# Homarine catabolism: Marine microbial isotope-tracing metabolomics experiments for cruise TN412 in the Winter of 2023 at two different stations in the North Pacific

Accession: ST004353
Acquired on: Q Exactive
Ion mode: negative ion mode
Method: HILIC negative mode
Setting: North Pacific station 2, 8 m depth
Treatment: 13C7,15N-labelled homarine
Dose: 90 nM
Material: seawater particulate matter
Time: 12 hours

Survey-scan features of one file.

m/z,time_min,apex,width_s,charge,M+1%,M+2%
230.105,18.76,6.8e4,30,-,-,-
72.992,18.76,5.3e4,21,-,-,-
167.057,18.76,4.9e4,27,-,-,-
95.979,18.77,5.7e4,7,-,-,-
182.047,18.77,4.9e4,12,-,-,-
256.947,18.77,4.6e4,43,-,-,-
137.054,18.79,5.1e4,31,-,-,-
246.930,18.79,5.0e4,74,-,-,-
98.966,18.84,4.2e4,50,-,-,-
211.073,18.85,5.5e4,39,-,-,-
96.056,18.87,1.7e5,56,-,-,-
117.020,18.87,1.1e5,10,-,-,-
161.082,18.87,9.2e4,10,-,-,-
210.078,18.87,8.6e4,14,-,-,-
146.054,18.87,7.6e4,35,-,-,-
151.039,18.87,5.0e4,9,-,-,-
286.889,18.87,4.8e4,8,-,-,-
100.003,18.87,4.7e4,50,-,-,-
208.950,18.87,4.2e4,23,-,-,-
123.055,18.88,4.4e5,17,-,-,-
147.067,18.88,2.9e5,48,-,-,-
116.024,18.88,2.0e5,57,-,-,-
173.046,18.88,1.6e5,11,-,-,-
143.107,18.88,1.5e5,151,-,-,-
166.061,18.88,1.3e5,10,-,-,-
216.089,18.88,1.3e5,41,-,-,-
94.004,18.88,1.1e5,49,-,-,-
120.019,18.88,1.0e5,45,-,-,-
101.023,18.88,8.3e4,9,-,-,-
159.031,18.88,8.0e4,5,-,-,-
185.046,18.88,6.6e4,6,-,-,-
217.073,18.88,6.5e4,12,-,-,-
177.041,18.88,6.5e4,20,-,-,-
119.035,18.88,6.4e4,16,-,-,-
164.065,18.88,6.1e4,34,-,-,-
164.057,18.88,5.2e4,14,-,-,-
96.044,18.88,5.2e4,19,-,-,-
237.089,18.88,5.0e4,17,-,-,-
96.019,18.88,5.0e4,38,-,-,-
199.074,18.88,4.7e4,6,-,-,-
112.051,18.88,4.5e4,34,-,-,-
76.987,18.90,1.7e5,5,-,-,-
185.083,18.90,8.0e4,28,-,-,-
230.105,18.90,5.7e4,13,-,-,-
114.933,18.90,4.6e4,28,-,-,-
61.017,18.91,3.4e5,8,-,-,-
244.904,18.91,5.6e4,11,-,-,-
160.070,18.91,4.3e4,6,-,-,-
61.036,18.95,6.9e4,20,-,-,-
125.071,18.95,5.4e4,13,-,-,-
211.912,18.95,4.8e4,12,-,-,-
61.017,18.96,3.5e5,11,-,-,-
245.914,18.98,4.5e4,7,-,-,-
109.003,18.98,4.3e4,11,-,-,-
152.082,18.98,4.2e4,9,-,-,-
199.073,19.02,4.8e4,5,-,-,-
220.084,19.02,4.6e4,17,-,-,-
167.057,19.06,4.8e4,46,-,-,-
118.004,19.06,4.4e4,11,-,-,-
138.931,19.07,1.5e5,9,-,-,-
260.861,19.07,8.5e4,10,-,-,-
249.877,19.07,6.2e4,12,-,-,-
215.009,19.07,4.5e4,58,-,-,-
78.958,19.09,2.1e5,12,-,-,-
146.920,19.09,7.5e4,13,-,-,-
208.902,19.09,5.4e4,10,-,-,-
294.849,19.09,5.2e4,7,-,-,-
260.874,19.10,1.6e5,11,-,-,-
214.081,19.10,1.3e5,121,-,-,-
300.854,19.10,1.2e5,13,-,-,-
278.872,19.10,6.3e4,12,-,-,-
282.856,19.10,5.5e4,9,-,-,-
61.002,19.12,1.5e5,5,-,-,-
316.831,19.13,5.1e4,13,-,-,-
276.839,19.16,7.0e4,13,-,-,-
240.896,19.16,4.5e4,9,-,-,-
61.001,19.18,3.6e5,41,-,-,-
107.037,19.18,5.3e4,7,-,-,-
204.911,19.19,5.9e4,6,-,-,-
162.030,19.26,5.7e4,11,-,-,-
219.088,19.26,4.8e4,11,-,-,-
93.028,19.26,4.5e4,21,-,-,-
107.037,19.30,6.5e4,8,-,-,-
199.073,19.30,4.4e4,12,-,-,-
185.046,19.30,4.2e4,20,-,-,-
174.974,19.30,4.2e4,7,-,-,-
119.035,19.32,5.3e4,12,-,-,-
232.084,19.32,4.9e4,26,-,-,-
94.040,19.34,7.6e4,16,-,-,-
85.040,19.34,5.1e4,28,-,-,-
96.044,19.37,5.0e4,17,-,-,-
128.034,19.37,4.4e4,15,-,-,-
124.014,19.37,4.4e4,30,-,-,-
208.950,19.41,4.9e4,23,-,-,-
119.043,19.43,4.4e4,11,-,-,-
131.082,19.44,5.0e4,17,-,-,-
168.041,19.46,4.4e4,18,-,-,-
76.987,19.48,3.1e5,4,-,-,-
148.062,19.48,6.5e4,13,-,-,-
123.030,19.48,4.7e4,25,-,-,-
173.104,19.49,1.3e5,20,-,-,-
61.027,19.49,6.3e4,14,-,-,-
314.881,19.49,5.8e4,9,-,-,-
338.896,19.51,4.5e4,22,-,-,-
295.888,19.52,4.6e4,9,-,-,-
61.001,19.55,2.2e5,8,-,-,-
107.037,19.55,5.2e4,5,-,-,-
217.073,19.55,4.5e4,40,-,-,-
61.017,19.57,3.2e5,18,-,-,-
237.124,19.58,4.5e4,10,-,-,-
71.013,19.65,5.7e4,93,-,-,-
99.055,19.65,4.5e4,49,-,-,-
141.066,19.65,4.3e4,76,-,-,-
107.037,19.66,5.9e4,5,-,-,-
203.928,19.66,5.4e4,17,-,-,-
125.071,19.66,4.3e4,12,-,-,-
61.003,19.71,6.0e4,9,-,-,-
241.084,19.71,5.6e4,15,-,-,-
226.073,19.71,5.3e4,7,-,-,-
131.043,19.71,4.5e4,20,-,-,-
164.057,19.71,4.5e4,23,-,-,-
212.132,19.71,4.4e4,65,-,-,-
253.903,19.73,7.0e4,16,-,-,-
218.068,19.73,4.4e4,15,-,-,-
78.918,19.74,4.3e4,14,-,-,-
61.017,19.77,2.5e5,8,-,-,-
265.910,19.77,5.0e4,33,-,-,-
158.925,19.82,5.2e4,10,-,-,-
318.858,19.83,5.1e4,15,-,-,-
214.933,19.87,9.2e4,148,-,-,-
191.975,19.88,4.1e4,9,-,-,-
208.950,19.90,5.7e4,9,-,-,-
242.105,19.90,4.3e4,7,-,-,-
61.027,19.93,6.6e4,24,-,-,-
164.939,19.94,5.2e4,72,-,-,-
192.972,19.94,4.4e4,47,-,-,-
123.055,19.98,3.1e5,7,-,-,-
168.041,19.98,4.5e4,23,-,-,-
129.055,19.98,4.4e4,24,-,-,-
211.912,19.99,4.6e4,5,-,-,-
143.107,20.01,1.4e5,17,-,-,-
203.928,20.01,4.6e4,20,-,-,-
118.004,20.01,4.3e4,36,-,-,-
203.057,20.02,5.8e4,11,-,-,-
96.044,20.02,5.6e4,12,-,-,-
155.045,20.02,4.5e4,20,-,-,-
167.057,20.04,5.8e4,25,-,-,-
151.039,20.04,4.2e4,13,-,-,-
207.088,20.05,5.2e4,81,-,-,-
164.057,20.05,4.2e4,14,-,-,-
255.100,20.05,4.2e4,38,-,-,-
232.084,20.07,6.0e4,10,-,-,-
149.054,20.07,5.6e4,72,-,-,-
127.014,20.07,4.1e4,24,-,-,-
146.035,20.08,1.7e5,91,-,-,-
110.043,20.10,1.2e5,73,-,-,-
181.073,20.10,4.7e4,22,-,-,-
135.038,20.10,4.1e4,38,-,-,-
153.066,20.12,4.3e4,20,-,-,-
85.003,20.13,4.6e4,28,-,-,-
121.059,20.18,5.5e4,24,-,-,-
148.062,20.18,5.1e4,65,-,-,-
115.050,20.18,5.0e4,56,-,-,-
128.034,20.18,4.3e4,10,-,-,-
182.056,20.18,4.2e4,42,-,-,-
123.055,20.20,3.7e5,14,-,-,-
135.030,20.20,1.1e5,50,-,-,-
94.004,20.20,9.2e4,20,-,-,-
246.930,20.20,4.8e4,18,-,-,-
172.070,20.20,4.5e4,9,-,-,-
199.073,20.20,4.3e4,55,-,-,-
220.084,20.20,4.2e4,30,-,-,-
130.040,20.21,4.4e5,58,-,-,-
107.024,20.21,4.2e5,52,1,7,-
76.987,20.21,3.3e5,18,-,-,-
111.055,20.21,2.6e5,73,-,-,-
89.013,20.21,1.7e5,38,-,-,-
140.046,20.21,1.6e5,33,-,-,-
96.056,20.21,1.5e5,33,-,-,-
201.078,20.21,1.2e5,40,-,-,-
119.060,20.21,1.2e5,41,-,-,-
228.089,20.21,1.2e5,8,-,-,-
117.020,20.21,1.0e5,40,-,-,-
200.094,20.21,8.6e4,25,-,-,-
158.046,20.21,8.2e4,13,-,-,-
169.051,20.21,8.1e4,5,-,-,-
185.083,20.21,8.0e4,40,-,-,-
126.030,20.21,7.8e4,16,-,-,-
115.014,20.21,5.4e4,17,-,-,-
211.073,20.21,4.7e4,65,-,-,-
96.019,20.21,4.6e4,22,-,-,-
61.017,20.23,3.2e5,9,-,-,-
133.040,20.23,1.9e5,40,-,-,-
188.057,20.23,9.6e4,35,-,-,-
158.035,20.23,8.7e4,7,-,-,-
230.105,20.23,7.4e4,10,-,-,-
176.082,20.23,7.2e4,29,-,-,-
66.017,20.23,6.2e4,13,-,-,-
178.073,20.23,5.5e4,12,-,-,-
153.030,20.23,4.6e4,12,-,-,-
